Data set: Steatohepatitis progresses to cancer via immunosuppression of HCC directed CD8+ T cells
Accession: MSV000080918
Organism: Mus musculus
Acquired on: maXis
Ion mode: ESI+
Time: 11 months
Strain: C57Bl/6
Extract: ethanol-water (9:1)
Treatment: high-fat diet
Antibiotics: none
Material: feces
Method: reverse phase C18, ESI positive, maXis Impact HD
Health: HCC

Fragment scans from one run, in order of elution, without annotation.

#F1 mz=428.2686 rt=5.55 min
MZ 161.1298 INT 10.5
MZ 183.1145 INT 15.1
MZ 185.1377 INT 9.9
MZ 231.1774 INT 11.8
MZ 247.1728 INT 11.8
MZ 355.2636 INT 79.5
MZ 356.2632 INT 20.6
MZ 373.2703 INT 100.0
MZ 374.2751 INT 22.8
MZ 393.2015 INT 12.9
MZ 401.2505 INT 14.4
MZ 410.2651 INT 23.6
MZ 410.7534 INT 16.6
MZ 411.2193 INT 17.1
MZ 411.2841 INT 10.3
MZ 413.3011 INT 17.9
MZ 419.2640 INT 25.0
MZ 428.2657 INT 90.0

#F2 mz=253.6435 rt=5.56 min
MZ 108.0684 INT 27.4
MZ 133.1073 INT 24.5
MZ 137.0255 INT 37.7
MZ 153.1222 INT 27.4
MZ 159.8566 INT 37.7
MZ 164.0736 INT 26.4
MZ 169.0713 INT 33.0
MZ 170.0794 INT 26.4
MZ 176.0792 INT 61.3
MZ 196.0867 INT 32.1
MZ 212.1647 INT 37.7
MZ 221.0282 INT 32.1
MZ 224.1241 INT 100.0
MZ 228.0601 INT 34.9
MZ 233.1294 INT 84.0
MZ 237.1807 INT 22.6
MZ 237.2179 INT 22.6
MZ 242.1426 INT 52.8

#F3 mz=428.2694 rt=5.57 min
MZ 147.1175 INT 11.5
MZ 161.1332 INT 12.2
MZ 185.1322 INT 8.6
MZ 209.1507 INT 11.2
MZ 227.1803 INT 8.8
MZ 261.1837 INT 9.4
MZ 355.2609 INT 100.0
MZ 356.2689 INT 17.7
MZ 373.2749 INT 84.6
MZ 374.2791 INT 18.3
MZ 391.2917 INT 9.8
MZ 395.2989 INT 10.3
MZ 410.2648 INT 20.3
MZ 411.2269 INT 14.6
MZ 413.3078 INT 13.1
MZ 426.2788 INT 14.5
MZ 426.3177 INT 12.0
MZ 428.2669 INT 23.2

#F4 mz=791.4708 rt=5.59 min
MZ 279.2366 INT 13.0
MZ 301.2121 INT 100.0
MZ 302.2204 INT 22.3
MZ 319.2240 INT 23.9
MZ 320.2245 INT 6.0
MZ 356.2676 INT 13.3
MZ 373.2759 INT 21.9
MZ 374.2733 INT 11.3
MZ 379.2463 INT 6.1
MZ 381.2618 INT 14.1
MZ 382.2591 INT 7.0
MZ 383.1854 INT 46.1
MZ 384.2014 INT 5.4
MZ 385.1928 INT 7.9
MZ 426.3242 INT 5.6
MZ 431.2780 INT 26.3
MZ 449.2904 INT 9.4
MZ 791.4736 INT 22.4

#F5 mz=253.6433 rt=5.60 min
MZ 145.0918 INT 34.2
MZ 149.1350 INT 38.2
MZ 161.1304 INT 35.5
MZ 169.9325 INT 38.2
MZ 170.0755 INT 39.5
MZ 178.0523 INT 34.2
MZ 203.1006 INT 48.7
MZ 209.0663 INT 30.3
MZ 215.1108 INT 30.3
MZ 224.1270 INT 98.7
MZ 233.1316 INT 100.0
MZ 242.0970 INT 44.7
MZ 242.1385 INT 65.8
MZ 243.1364 INT 43.4
MZ 245.1311 INT 34.2
MZ 251.1165 INT 43.4
MZ 251.1434 INT 68.4
MZ 252.1261 INT 30.3

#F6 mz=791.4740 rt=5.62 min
MZ 279.2320 INT 8.8
MZ 301.2148 INT 100.0
MZ 302.2164 INT 20.7
MZ 319.2233 INT 32.4
MZ 320.2257 INT 7.1
MZ 355.2649 INT 6.0
MZ 373.2728 INT 25.2
MZ 374.2801 INT 9.9
MZ 379.2393 INT 4.0
MZ 381.2604 INT 15.0
MZ 382.2656 INT 3.9
MZ 383.1856 INT 84.8
MZ 384.1881 INT 18.1
MZ 385.1892 INT 4.8
MZ 427.3237 INT 3.8
MZ 431.2771 INT 19.8
MZ 432.2807 INT 8.0
MZ 791.4738 INT 38.7

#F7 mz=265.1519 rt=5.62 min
MZ 131.0853 INT 23.6
MZ 152.9581 INT 18.5
MZ 161.0772 INT 18.5
MZ 170.0764 INT 35.9
MZ 191.1023 INT 23.6
MZ 193.0396 INT 17.9
MZ 197.1102 INT 18.5
MZ 199.1000 INT 20.0
MZ 203.0575 INT 20.5
MZ 206.1114 INT 36.4
MZ 224.1250 INT 100.0
MZ 225.1310 INT 17.9
MZ 227.9037 INT 17.9
MZ 233.1291 INT 83.6
MZ 242.1358 INT 66.2
MZ 251.1387 INT 32.8
MZ 254.1460 INT 29.7
MZ 263.1480 INT 33.8

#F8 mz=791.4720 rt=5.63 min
MZ 279.2351 INT 11.1
MZ 301.2133 INT 100.0
MZ 302.2163 INT 12.1
MZ 319.2270 INT 38.1
MZ 320.2342 INT 4.1
MZ 335.1855 INT 4.2
MZ 351.1948 INT 4.2
MZ 355.2641 INT 13.2
MZ 356.2685 INT 5.8
MZ 373.2644 INT 7.4
MZ 374.2666 INT 5.2
MZ 383.1855 INT 44.2
MZ 384.1907 INT 11.3
MZ 385.1760 INT 7.1
MZ 426.3176 INT 7.3
MZ 426.3451 INT 5.1
MZ 431.2752 INT 26.4
MZ 791.4778 INT 30.5

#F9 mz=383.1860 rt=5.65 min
MZ 83.0874 INT 8.5
MZ 121.0986 INT 9.0
MZ 130.0670 INT 8.5
MZ 165.1287 INT 9.9
MZ 181.0965 INT 8.8
MZ 212.8074 INT 9.6
MZ 261.8238 INT 9.6
MZ 301.1308 INT 9.9
MZ 301.2163 INT 100.0
MZ 302.2101 INT 24.4
MZ 303.2238 INT 14.2
MZ 319.2217 INT 50.7
MZ 320.2314 INT 17.5
MZ 334.2492 INT 10.4
MZ 364.1954 INT 11.8
MZ 368.3053 INT 14.2
MZ 381.1609 INT 11.8
MZ 381.2605 INT 15.1

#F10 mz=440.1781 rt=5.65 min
MZ 81.0679 INT 4.4
MZ 130.0782 INT 3.7
MZ 133.1084 INT 3.9
MZ 140.1176 INT 4.5
MZ 142.9375 INT 4.0
MZ 145.0975 INT 4.2
MZ 293.1023 INT 3.8
MZ 317.1840 INT 25.4
MZ 318.1779 INT 5.5
MZ 335.1899 INT 100.0
MZ 336.1896 INT 16.2
MZ 337.1918 INT 3.8
MZ 353.2004 INT 79.3
MZ 354.2061 INT 8.1
MZ 355.2054 INT 8.2
MZ 357.1073 INT 3.9
MZ 371.2048 INT 12.7
MZ 438.3158 INT 3.9

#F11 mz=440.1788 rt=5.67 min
MZ 137.0301 INT 3.9
MZ 189.1219 INT 4.6
MZ 249.0765 INT 3.7
MZ 255.0868 INT 3.7
MZ 317.1799 INT 8.6
MZ 318.1808 INT 5.5
MZ 321.0691 INT 3.4
MZ 335.1451 INT 5.2
MZ 335.1894 INT 80.2
MZ 335.2422 INT 3.6
MZ 336.1920 INT 7.3
MZ 353.2002 INT 100.0
MZ 354.2019 INT 14.3
MZ 355.7011 INT 4.9
MZ 371.2157 INT 9.5
MZ 379.1003 INT 3.9
MZ 424.3357 INT 3.7
MZ 438.1523 INT 3.4

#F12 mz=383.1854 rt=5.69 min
MZ 95.0837 INT 19.2
MZ 125.0981 INT 10.4
MZ 127.1170 INT 7.9
MZ 133.1024 INT 10.1
MZ 165.0880 INT 12.2
MZ 216.0356 INT 8.2
MZ 279.2289 INT 15.9
MZ 301.2140 INT 100.0
MZ 302.2407 INT 9.8
MZ 305.2446 INT 10.7
MZ 319.1544 INT 7.9
MZ 319.2288 INT 32.9
MZ 320.2319 INT 9.8
MZ 321.2106 INT 8.8
MZ 325.1734 INT 7.9
MZ 331.2223 INT 10.7
MZ 367.2653 INT 16.5
MZ 381.2520 INT 17.7

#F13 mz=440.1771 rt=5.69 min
MZ 173.1301 INT 4.6
MZ 209.1169 INT 5.7
MZ 215.1061 INT 8.3
MZ 221.0778 INT 4.9
MZ 317.1744 INT 31.1
MZ 324.1557 INT 6.9
MZ 335.1913 INT 100.0
MZ 336.1924 INT 16.3
MZ 344.1912 INT 4.6
MZ 353.1985 INT 83.0
MZ 354.2105 INT 9.7
MZ 371.2116 INT 16.6
MZ 372.2094 INT 5.0
MZ 385.1714 INT 5.0
MZ 387.2969 INT 5.4
MZ 403.2455 INT 4.6
MZ 421.2577 INT 4.6
MZ 433.7782 INT 6.2

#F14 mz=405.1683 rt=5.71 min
MZ 81.0690 INT 14.8
MZ 121.0997 INT 11.7
MZ 157.1297 INT 13.4
MZ 171.1195 INT 16.4
MZ 189.1648 INT 19.1
MZ 260.1221 INT 12.8
MZ 305.2487 INT 19.5
MZ 323.1948 INT 34.6
MZ 324.1920 INT 16.4
MZ 339.2199 INT 13.4
MZ 341.1964 INT 39.3
MZ 345.2417 INT 14.4
MZ 367.2628 INT 13.8
MZ 370.2251 INT 12.1
MZ 387.2262 INT 27.2
MZ 389.2640 INT 23.5
MZ 403.2399 INT 14.1
MZ 405.1674 INT 100.0

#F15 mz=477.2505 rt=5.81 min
MZ 131.0846 INT 8.5
MZ 162.1455 INT 7.7
MZ 253.1179 INT 8.8
MZ 317.1802 INT 8.1
MZ 335.1928 INT 34.2
MZ 337.2064 INT 14.6
MZ 339.1226 INT 11.3
MZ 353.1979 INT 29.0
MZ 355.2183 INT 15.0
MZ 395.2234 INT 8.1
MZ 413.2365 INT 25.0
MZ 417.1597 INT 10.8
MZ 431.2538 INT 32.5
MZ 449.2528 INT 100.0
MZ 450.2611 INT 30.0
MZ 475.2543 INT 7.5
MZ 475.2839 INT 8.7
MZ 475.3428 INT 21.9

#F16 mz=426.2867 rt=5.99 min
MZ 81.0688 INT 14.7
MZ 115.0520 INT 9.8
MZ 137.1395 INT 10.4
MZ 141.1203 INT 15.6
MZ 148.0621 INT 34.1
MZ 157.0524 INT 9.5
MZ 211.1787 INT 14.2
MZ 231.1745 INT 11.8
MZ 239.1757 INT 9.5
MZ 260.1714 INT 9.8
MZ 279.1904 INT 17.1
MZ 279.2336 INT 100.0
MZ 371.1805 INT 15.3
MZ 394.1382 INT 9.8
MZ 394.6877 INT 10.4
MZ 407.2331 INT 11.3
MZ 423.2747 INT 13.0
MZ 424.2885 INT 14.2

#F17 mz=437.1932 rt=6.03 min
MZ 83.0488 INT 4.5
MZ 95.0853 INT 4.9
MZ 120.0863 INT 5.5
MZ 129.0717 INT 4.2
MZ 135.1163 INT 7.5
MZ 147.1159 INT 4.1
MZ 235.1646 INT 5.6
MZ 259.0539 INT 4.9
MZ 265.1779 INT 5.2
MZ 310.7122 INT 4.5
MZ 335.1888 INT 5.9
MZ 355.2648 INT 4.2
MZ 372.6856 INT 5.2
MZ 390.7226 INT 5.3
MZ 399.2517 INT 4.4
MZ 421.2749 INT 9.4
MZ 435.2996 INT 5.1
MZ 437.1883 INT 100.0

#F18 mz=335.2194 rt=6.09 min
MZ 83.0830 INT 10.0
MZ 88.0734 INT 5.0
MZ 94.0729 INT 5.3
MZ 105.0717 INT 6.5
MZ 136.0518 INT 18.5
MZ 167.0400 INT 7.0
MZ 247.1003 INT 5.3
MZ 269.2285 INT 6.5
MZ 290.2219 INT 7.8
MZ 295.6986 INT 8.0
MZ 302.1902 INT 8.8
MZ 304.7182 INT 10.8
MZ 311.2281 INT 8.3
MZ 316.2925 INT 5.3
MZ 327.7178 INT 7.5
MZ 331.6778 INT 8.8
MZ 333.2038 INT 16.0
MZ 335.2211 INT 100.0

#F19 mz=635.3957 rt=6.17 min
MZ 93.0657 INT 3.5
MZ 156.1499 INT 3.6
MZ 209.1569 INT 3.4
MZ 277.2204 INT 7.2
MZ 288.0805 INT 3.8
MZ 327.1432 INT 3.6
MZ 365.6504 INT 3.5
MZ 460.3090 INT 5.8
MZ 536.5493 INT 3.8
MZ 553.4273 INT 3.4
MZ 555.4366 INT 3.6
MZ 563.3734 INT 16.7
MZ 564.3824 INT 10.5
MZ 632.4431 INT 6.5
MZ 633.3699 INT 4.6
MZ 633.4106 INT 4.9
MZ 633.4359 INT 3.8
MZ 635.3950 INT 100.0

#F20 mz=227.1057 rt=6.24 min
MZ 110.0678 INT 8.2
MZ 123.0778 INT 11.2
MZ 138.9777 INT 5.2
MZ 165.0744 INT 9.4
MZ 166.0773 INT 9.9
MZ 167.2163 INT 15.5
MZ 168.0963 INT 12.4
MZ 169.0637 INT 11.6
MZ 179.0690 INT 9.9
MZ 181.0870 INT 12.9
MZ 183.0705 INT 21.0
MZ 195.1390 INT 10.3
MZ 203.1268 INT 15.0
MZ 204.9589 INT 13.3
MZ 209.1839 INT 8.2
MZ 216.0224 INT 18.9
MZ 225.1374 INT 9.4
MZ 227.1087 INT 100.0

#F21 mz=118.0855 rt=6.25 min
MZ 109.0213 INT 9.2
MZ 118.0863 INT 100.0

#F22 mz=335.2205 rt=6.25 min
MZ 93.0682 INT 11.2
MZ 107.0853 INT 10.6
MZ 121.1018 INT 7.6
MZ 156.0840 INT 9.1
MZ 159.0809 INT 8.5
MZ 159.1109 INT 8.5
MZ 184.0739 INT 10.0
MZ 219.1321 INT 7.9
MZ 233.1883 INT 7.9
MZ 237.0966 INT 11.2
MZ 247.1974 INT 7.6
MZ 280.1827 INT 8.8
MZ 288.0720 INT 8.2
MZ 301.2047 INT 12.6
MZ 306.1731 INT 9.1
MZ 319.2265 INT 13.2
MZ 333.1714 INT 9.4
MZ 335.2206 INT 100.0

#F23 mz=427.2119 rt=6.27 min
MZ 148.0607 INT 9.5
MZ 159.1374 INT 10.1
MZ 169.1047 INT 9.2
MZ 181.1300 INT 10.1
MZ 223.1302 INT 25.0
MZ 231.0978 INT 9.8
MZ 237.1478 INT 9.8
MZ 263.1664 INT 38.3
MZ 279.2345 INT 16.6
MZ 305.2432 INT 10.6
MZ 329.2412 INT 54.1
MZ 330.2503 INT 20.1
MZ 345.2512 INT 12.0
MZ 347.2583 INT 59.8
MZ 348.2520 INT 17.7
MZ 378.6688 INT 16.0
MZ 425.2770 INT 12.0
MZ 427.2150 INT 100.0

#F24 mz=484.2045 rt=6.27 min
MZ 162.1109 INT 14.4
MZ 252.0998 INT 24.4
MZ 269.1050 INT 17.9
MZ 277.2127 INT 12.7
MZ 333.1715 INT 14.9
MZ 351.1871 INT 16.2
MZ 361.1000 INT 19.9
MZ 379.1044 INT 36.1
MZ 379.2159 INT 28.6
MZ 380.1081 INT 11.9
MZ 397.2189 INT 17.2
MZ 443.1741 INT 15.2
MZ 444.1792 INT 18.4
MZ 461.1864 INT 100.0
MZ 462.1873 INT 31.1
MZ 464.3024 INT 13.2
MZ 479.1980 INT 22.6
MZ 480.2015 INT 11.7

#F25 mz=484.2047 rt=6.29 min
MZ 229.0721 INT 6.0
MZ 251.0934 INT 8.1
MZ 279.2287 INT 6.4
MZ 295.2192 INT 7.0
MZ 333.1736 INT 6.9
MZ 335.1847 INT 10.6
MZ 351.1821 INT 7.9
MZ 361.2024 INT 6.3
MZ 363.2166 INT 7.2
MZ 369.1964 INT 8.4
MZ 379.1128 INT 15.8
MZ 379.2160 INT 18.0
MZ 397.2303 INT 17.1
MZ 443.1723 INT 11.4
MZ 461.1880 INT 100.0
MZ 462.1903 INT 22.3
MZ 463.1974 INT 8.8
MZ 479.1937 INT 12.6

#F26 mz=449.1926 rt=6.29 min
MZ 93.0753 INT 3.5
MZ 118.0737 INT 4.0
MZ 125.9340 INT 7.7
MZ 139.1117 INT 5.4
MZ 195.1162 INT 6.1
MZ 221.0733 INT 4.2
MZ 263.1653 INT 3.7
MZ 275.1640 INT 9.9
MZ 305.1565 INT 3.9
MZ 309.2454 INT 3.9
MZ 325.2231 INT 4.0
MZ 379.2877 INT 3.7
MZ 416.2740 INT 4.6
MZ 429.2983 INT 5.5
MZ 431.2752 INT 3.7
MZ 446.2966 INT 4.1
MZ 447.2678 INT 7.2
MZ 449.1956 INT 100.0

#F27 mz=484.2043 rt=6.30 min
MZ 247.0863 INT 4.9
MZ 251.0964 INT 7.2
MZ 297.0673 INT 5.2
MZ 307.0876 INT 5.7
MZ 335.1944 INT 5.9
MZ 351.1861 INT 9.6
MZ 353.1984 INT 5.3
MZ 361.0982 INT 4.9
MZ 379.1100 INT 15.3
MZ 379.2173 INT 11.7
MZ 380.1190 INT 7.7
MZ 397.2245 INT 12.7
MZ 443.1797 INT 14.3
MZ 461.1865 INT 100.0
MZ 462.1926 INT 14.2
MZ 463.1887 INT 5.3
MZ 479.1947 INT 22.7
MZ 482.2440 INT 5.3

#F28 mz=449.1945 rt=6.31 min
MZ 97.1007 INT 6.4
MZ 111.1147 INT 5.5
MZ 125.9225 INT 6.0
MZ 125.9385 INT 9.2
MZ 145.1028 INT 5.2
MZ 175.0721 INT 4.5
MZ 207.1745 INT 7.0
MZ 229.0892 INT 5.0
MZ 248.1679 INT 4.5
MZ 297.0807 INT 5.6
MZ 414.8694 INT 5.0
MZ 429.3152 INT 5.5
MZ 431.3139 INT 5.8
MZ 436.1677 INT 4.5
MZ 446.2304 INT 4.5
MZ 447.2589 INT 6.1
MZ 447.3094 INT 5.7
MZ 449.1931 INT 100.0

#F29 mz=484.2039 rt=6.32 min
MZ 229.0740 INT 7.1
MZ 247.0866 INT 13.0
MZ 261.0486 INT 5.7
MZ 275.2184 INT 4.9
MZ 297.0653 INT 6.7
MZ 315.1619 INT 7.7
MZ 335.1866 INT 9.2
MZ 351.1906 INT 7.7
MZ 353.1984 INT 9.4
MZ 369.1975 INT 9.1
MZ 379.1102 INT 15.6
MZ 379.2183 INT 16.4
MZ 397.2301 INT 17.4
MZ 443.1846 INT 13.4
MZ 461.1869 INT 100.0
MZ 462.1902 INT 25.7
MZ 463.1937 INT 5.5
MZ 479.2003 INT 23.5

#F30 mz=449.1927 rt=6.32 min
MZ 90.0559 INT 4.0
MZ 91.0511 INT 4.2
MZ 121.0999 INT 4.3
MZ 125.9359 INT 5.9
MZ 126.9393 INT 8.9
MZ 135.1143 INT 4.8
MZ 153.0452 INT 4.2
MZ 175.1465 INT 5.0
MZ 196.0211 INT 4.0
MZ 259.1366 INT 5.0
MZ 275.1239 INT 10.2
MZ 289.1010 INT 4.9
MZ 355.2666 INT 5.3
MZ 413.3099 INT 4.1
MZ 429.3495 INT 3.9
MZ 431.3162 INT 4.5
MZ 447.2720 INT 16.4
MZ 449.1942 INT 100.0
